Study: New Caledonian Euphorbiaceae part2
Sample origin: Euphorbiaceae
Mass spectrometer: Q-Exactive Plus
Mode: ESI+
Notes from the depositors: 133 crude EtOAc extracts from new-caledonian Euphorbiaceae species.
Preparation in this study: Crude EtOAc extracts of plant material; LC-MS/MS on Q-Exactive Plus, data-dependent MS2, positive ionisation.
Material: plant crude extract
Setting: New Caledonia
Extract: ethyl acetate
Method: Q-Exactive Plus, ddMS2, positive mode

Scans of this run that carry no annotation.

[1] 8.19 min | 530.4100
64.046  24
64.050  10
530.410  1000

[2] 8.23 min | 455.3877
55.055  91
57.071  60
63.898  99
69.071  192
81.070  139
83.086  152
93.070  76
95.086  252
97.102  135
105.070  51
107.086  211
109.101  221
119.086  120
121.065  61
121.101  210
123.117  162
133.101  64
135.081  82
135.117  130
137.133  54
147.117  116
149.096  119
149.132  188
161.133  145
163.148  169
187.148  51
189.164  63
203.143  51
205.160  54
217.158  67
235.169  49
243.175  91
301.252  70
315.268  301
316.271  52
455.389  1000

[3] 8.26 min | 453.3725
55.055  74
57.071  73
69.070  221
71.086  62
81.070  132
83.086  171
93.070  51
95.086  223
97.102  101
107.086  132
109.101  254
119.085  139
121.065  311
121.101  135
123.117  135
133.101  59
135.080  83
135.117  73
137.133  48
147.117  89
149.096  167
149.132  80
151.112  59
159.116  56
161.132  137
163.148  92
187.148  57
201.127  48
241.159  54
253.195  95
259.169  272
287.200  71
301.252  47
315.268  218
327.232  90
453.372  1000

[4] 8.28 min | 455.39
55.055  45
57.071  40
67.055  21
69.070  70
81.070  88
83.086  62
93.070  47
95.086  149
97.102  61
105.070  61
107.086  100
109.101  102
119.086  130
121.065  21
121.101  96
123.117  71
133.101  169
135.117  88
145.101  30
147.117  174
149.132  64
159.116  26
161.132  88
163.148  32
173.133  28
175.148  35
187.148  27
189.164  400
190.167  35
235.169  1000
236.173  121
261.185  26
455.393  91

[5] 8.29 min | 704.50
89.060  10
419.225  35
420.230  9
704.500  1000

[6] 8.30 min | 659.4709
107.050  9
375.199  31
376.202  9
659.470  1000

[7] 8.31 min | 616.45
331.173  33
332.177  8
616.448  1000

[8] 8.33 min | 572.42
287.147  30
288.151  8
572.422  1000

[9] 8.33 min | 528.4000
64.016  16
243.120  24
528.396  1000

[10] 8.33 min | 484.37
199.094  14
484.369  1000

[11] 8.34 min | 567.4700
57.071  36
71.086  25
85.102  20
89.060  124
133.086  34
311.295  1000
312.298  406
313.301  31

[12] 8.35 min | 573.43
64.029  30
287.145  13
288.150  13
573.430  1000

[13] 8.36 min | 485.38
484.369  795
485.378  1000

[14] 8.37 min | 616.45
89.060  12
95.086  9
331.172  30
335.219  22
616.448  1000

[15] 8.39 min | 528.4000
64.016  13
64.019  20
89.060  15
243.119  22
528.395  1000

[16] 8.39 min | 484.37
57.070  9
89.060  15
95.086  10
199.094  12
484.368  1000

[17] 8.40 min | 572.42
89.060  12
287.146  34
572.421  1000

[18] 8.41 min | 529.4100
64.149  24
89.060  7
529.406  1000

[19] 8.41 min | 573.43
71.086  7
89.060  10
573.432  1000

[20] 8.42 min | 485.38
64.051  33
89.060  12
95.086  8
485.380  1000

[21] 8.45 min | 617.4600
81.071  5
89.060  14
95.086  6
145.029  7
177.055  38
617.459  1000

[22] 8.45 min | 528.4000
89.060  21
243.120  23
528.396  1000

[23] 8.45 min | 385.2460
57.071  39
71.086  45
102.012  401
118.974  62
160.995  790
231.099  26
273.120  1000
274.123  86
385.246  312

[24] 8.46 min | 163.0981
54.035  838
55.038  22
56.050  24
64.017  63
68.050  30
80.038  26
81.045  702
82.053  53
83.061  27
95.061  128
97.076  43
107.086  30
109.076  21
110.072  40
113.964  75
120.056  39
121.064  89
121.076  75
121.101  22
122.072  988
123.079  74
136.087  391
140.082  62
146.071  43
163.098  1000

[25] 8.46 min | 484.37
57.071  9
69.070  22
81.071  9
89.060  19
95.086  28
107.086  9
109.102  26
159.009  17
199.095  9
484.369  1000

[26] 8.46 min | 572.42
89.060  18
287.147  35
572.422  1000

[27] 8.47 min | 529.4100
64.147  33
89.060  10
529.407  1000

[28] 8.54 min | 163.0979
54.035  852
56.050  31
68.050  28
80.038  18
80.050  22
81.045  723
82.049  24
82.053  46
83.061  23
95.061  123
97.076  40
107.086  25
110.071  32
113.964  78
120.056  47
121.064  73
121.076  83
122.072  917
123.081  67
136.087  401
140.082  52
146.071  44
163.098  1000

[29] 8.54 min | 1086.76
1085.754  864
1086.757  1000

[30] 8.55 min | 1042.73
1041.728  868
1042.731  1000

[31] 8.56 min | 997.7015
997.701  1000

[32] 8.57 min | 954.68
953.675  966
954.678  1000

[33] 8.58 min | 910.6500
64.155  11
910.652  1000

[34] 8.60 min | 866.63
865.623  961
866.626  1000

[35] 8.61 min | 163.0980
54.035  836
55.038  23
56.050  23
68.050  34
80.037  28
81.045  727
82.053  57
83.061  22
95.061  116
97.077  47
98.072  24
107.061  24
107.086  32
110.072  32
113.964  55
120.056  39
121.064  95
121.076  61
122.072  960
123.067  19
123.081  81
136.087  404
140.082  72
146.071  52
163.098  1000

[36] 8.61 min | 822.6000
821.596  1000
822.599  950

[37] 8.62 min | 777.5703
283.264  8
777.570  1000

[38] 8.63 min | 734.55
283.263  12
734.547  1000

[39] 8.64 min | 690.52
89.060  7
283.263  30
311.295  15
690.521  1000

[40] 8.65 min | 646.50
63.943  21
646.495  1000
